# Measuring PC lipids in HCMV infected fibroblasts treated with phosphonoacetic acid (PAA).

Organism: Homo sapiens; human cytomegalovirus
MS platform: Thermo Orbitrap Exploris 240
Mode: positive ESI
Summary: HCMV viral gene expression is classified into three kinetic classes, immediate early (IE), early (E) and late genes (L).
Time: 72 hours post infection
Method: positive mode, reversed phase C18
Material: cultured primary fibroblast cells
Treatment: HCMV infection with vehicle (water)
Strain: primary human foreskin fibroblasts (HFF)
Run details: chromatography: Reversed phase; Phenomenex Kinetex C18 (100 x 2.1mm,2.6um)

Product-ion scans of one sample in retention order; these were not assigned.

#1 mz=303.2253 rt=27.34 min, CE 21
strong (>30%): 94.9187 102.1277 144.0377 196.1557 256.1108

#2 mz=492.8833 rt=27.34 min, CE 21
strong (>30%): 102.1277
weak (<5%): 85.1014 103.1310

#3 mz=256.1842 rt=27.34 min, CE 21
strong (>30%): 256.1841
medium (5-30%): 194.0092
weak (<5%): 88.0758

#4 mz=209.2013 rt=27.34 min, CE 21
strong (>30%): 209.2010
medium (5-30%): 149.0233
weak (<5%): 167.0340 191.0699

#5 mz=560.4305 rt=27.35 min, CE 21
strong (>30%): 158.9639 170.1538
medium (5-30%): 81.1172 345.3103 424.8946

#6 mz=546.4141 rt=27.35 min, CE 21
strong (>30%): 156.1384 432.8029
medium (5-30%): 58.9713 76.9889 105.9832 189.9982 222.7669 273.2347

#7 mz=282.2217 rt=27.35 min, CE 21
strong (>30%): 282.2216
weak (<5%): 53.2779 53.7454 58.3073 67.6649 78.2490 92.6332 156.2471 265.5909

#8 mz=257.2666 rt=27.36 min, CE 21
strong (>30%): 257.2669
weak (<5%): 57.0304 148.9083 195.0136 196.0049 221.7806

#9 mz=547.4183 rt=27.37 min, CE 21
strong (>30%): 98.9134 156.1384 393.4528 407.9748 496.1480 499.0476 513.9000

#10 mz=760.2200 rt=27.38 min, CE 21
strong (>30%): 184.0734 760.2217
medium (5-30%): 149.0452 281.0515 299.0622 300.0616 301.0589 359.0282 361.0259 415.0366 417.0354 505.1056 575.5018
weak (<5%): 82.9796 128.9665 285.0600 397.1516 539.4117 728.6600

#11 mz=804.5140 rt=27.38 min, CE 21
strong (>30%): 413.2661 414.2696
weak (<5%): 301.1412

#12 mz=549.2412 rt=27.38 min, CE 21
strong (>30%): 413.2652
medium (5-30%): 85.9076 97.0928 148.9525 170.0754

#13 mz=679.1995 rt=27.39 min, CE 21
strong (>30%): 413.2658 679.1994
medium (5-30%): 76.9087 131.0220 265.7298 300.0215 465.5120 522.1830 574.5765 661.2327

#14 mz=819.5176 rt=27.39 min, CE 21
strong (>30%): 413.2658
medium (5-30%): 90.9519 97.0892 118.0502 118.9066 158.9640 188.1073 204.9872 248.1514 327.0807 393.0594 414.2705 736.3657

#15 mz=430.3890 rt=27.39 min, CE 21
strong (>30%): 60.0808 158.9639
medium (5-30%): 63.0054 64.9774 98.9840 156.8248 191.9541 217.8200 311.2946 430.3887

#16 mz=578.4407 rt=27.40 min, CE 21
strong (>30%): 64.9774 70.9717 71.0403 84.8669 117.9145 119.1621 210.9423 371.2846 489.3912 492.8853 494.2507

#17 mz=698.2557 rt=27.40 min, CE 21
strong (>30%): 221.0846 239.0947 295.1031 698.2571
medium (5-30%): 149.1550 193.0318 299.0605 369.1214

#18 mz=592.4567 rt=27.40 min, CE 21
strong (>30%): 86.9369 88.9615 209.2085 218.7574 298.7289 546.1347

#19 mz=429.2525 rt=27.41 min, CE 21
strong (>30%): 84.0778 112.0589 119.0136 190.8793 208.9947 359.0273

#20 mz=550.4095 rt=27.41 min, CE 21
strong (>30%): 80.9481 158.9640 187.1901 193.0215 202.0659 209.7667 224.2433 240.9155 273.2393 301.9976 309.1015 404.2546 414.2682 457.7047 486.3577

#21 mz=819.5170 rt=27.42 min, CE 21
strong (>30%): 158.9640 413.2664
medium (5-30%): 99.9078 128.9033 189.2436 414.2700 611.3222 809.9847

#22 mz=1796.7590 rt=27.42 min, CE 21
strong (>30%): 338.1079 549.2982 1344.8590 1709.9395

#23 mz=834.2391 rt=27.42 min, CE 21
strong (>30%): 834.2405
medium (5-30%): 105.9950 148.0021 169.8806 180.9429 189.9347 239.0945 299.0629 355.0691 356.0713 357.0678 539.9399 747.4908 764.9557 803.6736

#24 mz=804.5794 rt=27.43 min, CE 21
strong (>30%): 413.2663 414.2697
medium (5-30%): 301.1411

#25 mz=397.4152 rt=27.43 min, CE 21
strong (>30%): 132.0659 197.1786 231.2453 259.2214 279.0291 291.2645 329.2999 351.1793 366.0912

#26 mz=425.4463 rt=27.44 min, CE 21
strong (>30%): 158.9641 369.2792
medium (5-30%): 53.9834 99.0714 211.2381 215.7770 288.9218 339.7072 365.7008

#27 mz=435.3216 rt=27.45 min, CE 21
strong (>30%): 52.0659 57.9962 64.9258 85.0240 180.0562 339.8199 372.3708

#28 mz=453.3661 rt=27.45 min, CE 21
strong (>30%): 60.0808 61.0842
medium (5-30%): 101.0375 115.8634 186.9883

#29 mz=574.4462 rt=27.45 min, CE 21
strong (>30%): 100.1267 184.1695 194.8262 468.2188 552.7517

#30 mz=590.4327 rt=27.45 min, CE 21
strong (>30%): 102.1276 590.4301
medium (5-30%): 289.3253 340.2495 375.8141 556.7324

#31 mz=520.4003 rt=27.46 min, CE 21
strong (>30%): 83.9881 90.9195 124.0814 360.2618

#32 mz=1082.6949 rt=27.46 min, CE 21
strong (>30%): 731.4138 1082.6930
medium (5-30%): 219.1743 563.2267 619.2897 675.3530 729.2897 787.4773 843.5422
weak (<5%): 471.2386 823.4054

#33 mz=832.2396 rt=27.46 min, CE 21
strong (>30%): 355.0701 832.2388
medium (5-30%): 91.1163 158.9644 221.0847 281.0515 283.7932 299.0614 344.9774 359.0278 413.2667 414.2687 415.0379 619.6458

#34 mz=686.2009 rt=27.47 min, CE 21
strong (>30%): 686.2024
medium (5-30%): 86.9511 108.1001 355.0702 357.0671 359.0294 361.0277 413.2668 429.0893 430.0876 431.0862 520.2117 683.9310

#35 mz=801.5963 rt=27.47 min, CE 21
strong (>30%): 413.2668
medium (5-30%): 202.1975 225.1074 274.9595 285.3425 381.8156 391.4044 461.8444

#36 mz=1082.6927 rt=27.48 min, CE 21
strong (>30%): 219.1747 472.2385 563.2250 564.2311 619.2916 620.2930 675.3510 676.3569 709.3601 726.7360 732.4196 788.4822
medium (5-30%): 202.2338 226.0096 247.1308 432.4042

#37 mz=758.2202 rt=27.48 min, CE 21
strong (>30%): 758.2216
medium (5-30%): 149.0451 184.0732 221.0841 239.0955 281.0508 299.0619 341.0179 355.0689 359.0297 415.0359 429.0878 503.1066
weak (<5%): 79.9723 225.0421 349.0680 355.0457 394.3506 415.0048 468.1926 549.5634

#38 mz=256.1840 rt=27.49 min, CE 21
strong (>30%): 256.1841
medium (5-30%): 194.0093
weak (<5%): 88.0758

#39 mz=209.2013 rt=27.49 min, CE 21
strong (>30%): 209.2011
medium (5-30%): 149.0233
weak (<5%): 167.0339

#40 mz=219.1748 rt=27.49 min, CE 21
strong (>30%): 219.1743
weak (<5%): 52.0102 53.0782 61.0016 82.9453 95.1299 177.0914 203.1438 215.9308

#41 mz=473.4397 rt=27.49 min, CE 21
strong (>30%): 82.9450 102.1277 103.1312 140.0851 180.0715 290.3319 413.2659

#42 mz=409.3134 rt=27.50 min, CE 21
strong (>30%): 78.0358 158.9644 171.7903 171.8727 185.7842 241.2830 243.2277

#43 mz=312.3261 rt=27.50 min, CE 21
strong (>30%): 312.3260
medium (5-30%): 203.0851
weak (<5%): 291.6885

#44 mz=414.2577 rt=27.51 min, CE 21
strong (>30%): 301.1413 302.1443
medium (5-30%): 171.0056 189.0158

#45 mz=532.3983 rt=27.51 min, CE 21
strong (>30%): 142.1226
medium (5-30%): 89.0350 177.1293 413.2657 486.0940

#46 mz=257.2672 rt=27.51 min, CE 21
strong (>30%): 257.2668
medium (5-30%): 203.0853
weak (<5%): 150.8446 156.1490 195.0123

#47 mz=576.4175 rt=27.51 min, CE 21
strong (>30%): 88.1120 576.4178
medium (5-30%): 466.1760
weak (<5%): 65.8839 87.0363 91.1067 132.8330 451.3192

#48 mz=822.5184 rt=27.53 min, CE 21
strong (>30%): 88.9539 89.0093 107.8844 128.0882 134.8206 413.2662 414.2689 537.3717 579.1138 700.2592 800.5614

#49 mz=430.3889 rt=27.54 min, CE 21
strong (>30%): 60.0808 158.9639 430.3893
medium (5-30%): 58.9619 64.9776 96.9047 243.2224 260.7792 287.8588 302.0847 304.6773 311.2947 382.7216

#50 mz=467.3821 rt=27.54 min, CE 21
strong (>30%): 74.0965 75.0996
medium (5-30%): 337.1719 386.9247 426.8567

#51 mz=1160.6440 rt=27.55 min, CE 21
strong (>30%): 164.8814 168.9440 211.0777 242.0984 620.3668 793.8418 1005.0241

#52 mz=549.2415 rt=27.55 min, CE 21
strong (>30%): 60.0807 413.2658 549.2379
medium (5-30%): 70.9158 87.8981 135.0271 166.0660 203.0702 211.8532

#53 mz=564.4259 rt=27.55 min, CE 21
strong (>30%): 104.0285 125.9197 157.9794 163.1038 199.8447 231.8696 461.2071 522.7170

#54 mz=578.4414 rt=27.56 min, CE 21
strong (>30%): 88.1122 150.9542 176.9906 304.2397 325.1142 431.2968 566.7784

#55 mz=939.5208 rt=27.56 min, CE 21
strong (>30%): 103.8678 171.1145 253.9256 280.7827 291.2876 404.6660 413.2668 719.2362 734.1624

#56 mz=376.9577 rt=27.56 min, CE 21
strong (>30%): 60.0637 62.0566 90.0021 95.8722 265.0631 321.1251

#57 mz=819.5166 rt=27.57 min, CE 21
strong (>30%): 429.2396
medium (5-30%): 152.8346 255.8417 262.8324 430.4458 453.1538 498.6629 748.3026

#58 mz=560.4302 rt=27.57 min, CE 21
strong (>30%): 158.9641
medium (5-30%): 170.1544 204.9055 211.2232 305.2998 367.8128 401.7243 415.0706 424.8962 426.9818

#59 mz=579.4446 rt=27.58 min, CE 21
strong (>30%): 82.9881 94.0432 360.1927 391.0323 419.4204 561.7281

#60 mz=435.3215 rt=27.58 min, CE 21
strong (>30%): 64.9772 65.9289 133.1030 164.9206 202.2088 341.7044 431.8167
